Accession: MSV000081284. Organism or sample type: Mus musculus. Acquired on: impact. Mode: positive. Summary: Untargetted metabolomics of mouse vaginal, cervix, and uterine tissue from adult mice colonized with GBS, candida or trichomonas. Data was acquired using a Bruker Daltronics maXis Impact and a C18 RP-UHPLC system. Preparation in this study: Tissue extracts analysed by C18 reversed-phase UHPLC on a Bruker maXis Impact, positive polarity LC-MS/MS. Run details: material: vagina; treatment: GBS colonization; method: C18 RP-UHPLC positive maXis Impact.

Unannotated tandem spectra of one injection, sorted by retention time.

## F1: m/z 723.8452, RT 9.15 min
90.9792	36
117.0912	47
120.9673	30
158.9640	53
184.0793	43
184.8865	34
216.9254	47
226.9526	100
252.8776	33
320.8695	42
337.1104	35
361.2715	42
381.2429	31
409.7673	58
438.2886	34
447.2942	62
467.3107	68
496.3290	60
496.8428	43
505.3373	50
526.3622	34
563.3831	29
605.5513	48
627.5316	33

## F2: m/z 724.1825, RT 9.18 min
117.0897	37
157.1017	29
157.1248	29
158.9658	100
175.1298	37
184.0720	29
216.9221	42
218.9207	27
226.9526	61
243.9426	27
252.8751	50
313.1990	40
320.8631	41
380.2505	55
409.2734	55
438.2839	41
438.7803	33
447.2962	41
467.3105	27
496.3307	49
505.3298	36
525.8530	36
554.3763	45
554.8654	33
563.3690	28
606.5545	28
612.4055	26
679.4637	35

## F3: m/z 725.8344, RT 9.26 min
90.9772	1
99.0798	1
157.1034	1
158.9649	3
175.1337	1
216.9243	1
218.9176	1
226.9538	3
252.8758	2
320.8660	3
380.2501	1
380.7498	1
388.8496	1
389.2526	2
409.2699	2
409.7695	1
438.2900	2
438.7936	1
456.8390	1
467.3066	1
487.3223	1
496.3333	2
505.3341	1
525.3540	1
525.8553	1
526.3600	1
583.3989	1
725.8333	100

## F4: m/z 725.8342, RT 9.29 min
90.9789	1
99.0804	1
157.1050	2
158.9649	2
175.1348	1
216.9231	2
226.9512	2
252.8781	1
273.1849	1
320.8670	3
331.2128	1
380.2431	2
389.2488	2
409.2698	1
438.2883	3
438.7874	1
447.2934	2
456.8405	1
467.3145	2
496.3278	1
496.8299	1
506.3425	1
524.8390	1
525.3522	2
554.3689	1
563.3813	1
679.4509	1
725.8344	100

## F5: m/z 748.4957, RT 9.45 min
158.9635	18
200.9547	9
216.9254	7
226.9509	23
252.8785	6
265.9663	7
337.8474	5
352.8075	7
725.4991	100
725.8333	99
726.1704	83
726.5049	36
726.8387	24
727.1724	13
744.8385	10
745.1765	19
745.5226	15

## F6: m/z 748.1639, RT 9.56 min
107.9683	6
129.9860	5
158.9622	5
200.9527	12
216.9226	9
226.9511	23
243.9408	7
320.8685	7
725.4948	85
725.7272	5
725.8326	100
726.1652	64
726.5034	29
726.8366	14
744.5151	10
744.8468	44
745.1797	62
745.5135	26
745.8536	14
746.1933	6

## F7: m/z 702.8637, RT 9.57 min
90.9769	11
129.9878	4
158.9652	14
184.8847	3
218.9217	3
226.9517	100
227.9589	3
252.8758	3
294.9383	5
362.9263	9
430.9114	8

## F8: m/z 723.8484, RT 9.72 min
90.9769	18
117.0911	33
158.9583	38
200.9520	19
216.9235	57
226.9494	100
228.8203	20
252.8734	34
265.9614	22
285.8136	17
320.8648	44
351.2284	19
352.8011	30
389.2570	19
409.2628	22
438.2903	39
438.7873	17
447.2869	21
458.3065	24
467.8163	18
496.3323	18
505.3311	39
525.3628	23
679.4576	25
721.4701	18

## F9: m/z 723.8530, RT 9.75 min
90.9772	33
99.0802	13
157.1084	15
158.9648	28
184.8882	18
186.1232	11
216.9221	54
218.9223	15
226.9514	100
252.8747	28
265.9667	15
320.8593	39
388.8517	17
409.2688	13
438.3019	16
438.7925	21
447.2979	21
456.8388	11
467.3023	15
496.3186	16
525.3585	15
525.8603	12
554.8749	13
605.5480	13
621.4102	14
679.4632	12

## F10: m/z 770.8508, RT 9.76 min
90.9763	6
158.9638	20
216.9209	5
226.9523	100
227.9533	7
243.9411	3
265.9618	6
294.9463	8
362.9272	17
430.9146	14
498.8984	5
627.5404	6
628.5400	4
725.4995	5
725.8309	5
726.1677	7
744.8439	10
745.1826	10
745.5151	9
745.8494	6
746.1792	3
768.8585	5
769.1833	5

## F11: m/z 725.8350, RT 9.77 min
90.9764	1
157.1054	1
158.9650	3
175.1326	1
200.9510	1
216.9222	5
226.9523	7
252.8774	3
320.8623	3
321.8652	2
352.8958	1
380.2445	2
388.8546	2
438.2937	4
456.8318	1
496.8277	1
525.3582	1
583.8887	1
621.4268	1
725.8338	100

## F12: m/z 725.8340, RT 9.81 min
90.9748	1
158.9659	8
216.9236	6
218.9192	4
226.9509	12
252.8785	5
265.9599	2
320.8606	3
321.8663	2
352.9037	2
380.7521	2
388.8538	2
389.2486	2
409.2634	2
438.2888	2
467.3122	2
496.3336	2
505.3392	2
725.8340	100
